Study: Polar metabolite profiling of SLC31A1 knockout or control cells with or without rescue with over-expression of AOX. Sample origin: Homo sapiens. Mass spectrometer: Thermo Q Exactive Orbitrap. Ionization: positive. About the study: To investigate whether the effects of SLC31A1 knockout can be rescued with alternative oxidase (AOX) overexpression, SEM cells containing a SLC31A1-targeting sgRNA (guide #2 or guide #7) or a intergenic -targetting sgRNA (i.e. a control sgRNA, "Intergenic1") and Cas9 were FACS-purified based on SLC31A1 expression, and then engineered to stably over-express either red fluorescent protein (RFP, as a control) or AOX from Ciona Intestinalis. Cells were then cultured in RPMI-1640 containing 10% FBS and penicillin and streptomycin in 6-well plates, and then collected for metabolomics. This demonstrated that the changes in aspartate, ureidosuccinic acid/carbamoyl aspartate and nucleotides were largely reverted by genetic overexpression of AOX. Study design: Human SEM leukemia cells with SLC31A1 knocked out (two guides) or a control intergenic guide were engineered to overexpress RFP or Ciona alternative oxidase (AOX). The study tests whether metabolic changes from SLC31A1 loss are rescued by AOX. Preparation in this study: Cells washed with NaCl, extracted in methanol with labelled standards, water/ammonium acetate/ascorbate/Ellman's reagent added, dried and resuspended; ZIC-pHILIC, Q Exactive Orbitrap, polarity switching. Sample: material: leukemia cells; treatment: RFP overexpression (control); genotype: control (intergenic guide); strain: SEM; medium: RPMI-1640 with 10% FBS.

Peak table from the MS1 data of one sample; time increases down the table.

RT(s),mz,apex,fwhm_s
542,483.108,6.5e4,13
544,457.129,3.5e5,7
544,370.051,2.0e5,19
544,281.061,1.8e5,30
544,321.079,1.5e5,27
544,309.092,1.3e5,9
544,225.039,1.3e5,31
544,431.057,1.2e5,19
544,245.076,1.1e5,33
544,190.119,1.0e5,9
544,507.126,1.0e5,18
545,155.043,3.5e5,9
545,157.061,3.3e5,12
545,301.113,1.8e5,12
545,280.136,1.3e5,30
545,173.092,1.0e5,19
545,513.156,9.0e4,7
545,115.050,7.2e4,9
545,141.066,5.7e4,9
547,365.104,4.0e5,18
547,492.114,2.7e5,13
547,360.149,2.1e5,15
547,90.091,1.7e5,33
547,200.055,1.5e5,27
547,136.022,7.1e4,21
547,354.102,6.6e4,6
547,177.160,6.3e4,15
547,391.017,4.6e4,10
548,190.071,3.7e5,10
548,414.123,1.7e5,37
548,254.087,1.5e5,12
548,308.097,1.2e5,41
548,127.039,9.5e4,18
548,244.165,9.4e4,12
548,317.047,9.1e4,24
548,318.080,8.8e4,21
548,323.144,8.7e4,15
548,128.034,8.5e4,22
548,392.062,7.3e4,12
548,291.082,7.2e4,9
550,347.057,2.8e5,37
550,347.071,1.9e5,21
550,427.098,1.9e5,15
550,345.042,1.8e5,15
550,329.047,1.6e5,9
550,303.070,1.5e5,24
550,333.106,1.3e5,9
550,449.068,9.0e4,28
550,204.087,8.8e4,15
550,235.634,8.0e4,12
550,146.045,8.0e4,7
550,259.042,7.2e4,10
550,120.044,6.9e4,10
550,156.029,6.6e4,9
551,340.086,3.2e5,12
551,238.092,3.2e5,25
551,363.052,3.0e5,12
551,410.072,2.5e5,25
551,473.118,2.4e5,9
551,569.144,2.4e5,16
551,407.080,2.2e5,19
551,666.129,2.1e5,12
551,257.077,2.0e5,10
551,345.079,1.7e5,13
551,364.123,1.6e5,22
551,449.089,1.4e5,16
551,305.086,1.4e5,25
551,414.103,1.4e5,19
551,203.066,9.4e4,13
551,385.073,9.3e4,15
551,329.061,8.7e4,9
551,267.097,8.6e4,13
551,350.107,8.3e4,15
551,264.071,8.3e4,18
551,234.097,7.9e4,19
551,387.090,7.4e4,13
551,491.100,7.3e4,10
551,215.066,7.1e4,10
551,290.087,7.0e4,41
551,287.076,6.8e4,15
551,339.102,6.3e4,7
551,139.039,5.5e4,19
553,291.068,3.3e5,12
553,409.097,1.6e5,46
553,416.087,1.4e5,21
553,176.055,1.4e5,24
553,693.130,1.3e5,33
553,304.066,1.0e5,22
553,429.062,8.9e4,6
553,242.066,8.1e4,13
553,463.105,7.1e4,21
553,205.191,6.9e4,19
554,361.182,3.3e5,12
554,376.094,2.2e5,13
554,361.171,7.2e4,9
554,412.107,5.8e4,12
556,144.066,2.0e5,22
556,412.040,1.7e5,13
556,389.070,1.4e5,19
556,359.059,1.2e5,22
556,458.149,6.6e4,7
557,180.087,4.0e5,21
557,101.060,1.9e5,30
557,88.112,1.6e5,18
557,470.113,1.4e5,12
557,100.076,8.7e4,10
557,250.988,7.7e4,7
557,570.147,7.4e4,13
557,128.071,6.3e4,18
557,207.124,4.9e4,7
559,173.201,2.4e5,44
559,227.114,1.4e5,12
559,556.148,1.4e5,13
559,80.049,1.2e5,27
559,371.040,1.1e5,21
559,526.140,8.8e4,9
559,538.045,8.1e4,15
559,384.113,7.0e4,13
559,358.072,6.6e4,7
559,340.074,6.3e4,15
559,196.060,6.3e4,10
559,163.075,5.3e4,16
560,148.014,3.0e5,16
560,507.113,1.7e5,12
560,494.150,1.6e5,9
560,554.132,1.5e5,9
560,188.092,1.2e5,18
560,480.134,1.1e5,27
560,144.138,1.1e5,34
560,365.069,1.1e5,24
560,528.156,1.0e5,13
560,510.145,1.0e5,12
560,358.097,1.0e5,22
560,332.077,9.7e4,12
560,512.124,9.4e4,10
560,165.113,9.1e4,73
560,346.061,6.8e4,7
560,447.073,6.3e4,13
560,132.102,6.3e4,9
562,130.089,3.4e5,9
562,317.082,2.1e5,10
562,574.159,1.5e5,12
562,146.165,1.5e5,37
562,479.130,1.1e5,6
562,75.031,1.1e5,12
562,143.154,1.0e5,98
562,130.061,1.0e5,6
562,177.090,8.7e4,7
562,274.103,8.6e4,16
562,484.129,6.9e4,7
562,82.065,6.8e4,10
562,348.099,6.5e4,7
562,382.096,5.4e4,6
563,85.028,3.3e5,10
563,172.060,2.9e5,15
563,238.045,2.8e5,7
563,295.112,2.2e5,10
563,153.071,1.6e5,12
563,530.172,1.2e5,10
563,226.038,1.0e5,9
563,542.136,9.1e4,10
565,475.047,2.3e5,9
565,602.155,1.8e5,12
565,89.055,1.3e5,12
565,227.103,1.1e5,13
565,610.136,7.2e4,10
565,134.118,7.2e4,15
565,400.080,7.1e4,6
566,537.042,2.7e5,22
566,125.071,2.6e5,178
566,436.107,1.4e5,19
566,148.074,1.3e5,10
566,538.136,1.2e5,12
566,138.055,8.4e4,22
568,642.136,1.3e5,9
568,393.289,6.0e4,9
569,399.128,3.3e5,9
569,516.152,2.8e5,15
569,438.094,2.2e5,22
569,531.137,1.3e5,9
571,389.120,3.4e5,12
571,80.973,3.2e5,13
571,222.029,3.1e5,16
571,71.072,2.4e5,7
571,550.206,2.2e5,6
571,115.123,1.2e5,159
571,403.029,9.9e4,13
572,395.159,1.2e5,19
574,88.039,3.1e5,13
574,871.193,2.5e5,10
574,263.049,2.0e5,18
574,321.053,1.7e5,19
574,122.096,1.6e5,88
575,76.458,1.9e5,7
575,151.097,1.1e5,264
575,144.138,1.0e5,467
576,71.073,2.9e5,9
576,477.081,2.6e5,44
576,113.071,1.1e5,12
576,435.092,9.9e4,22
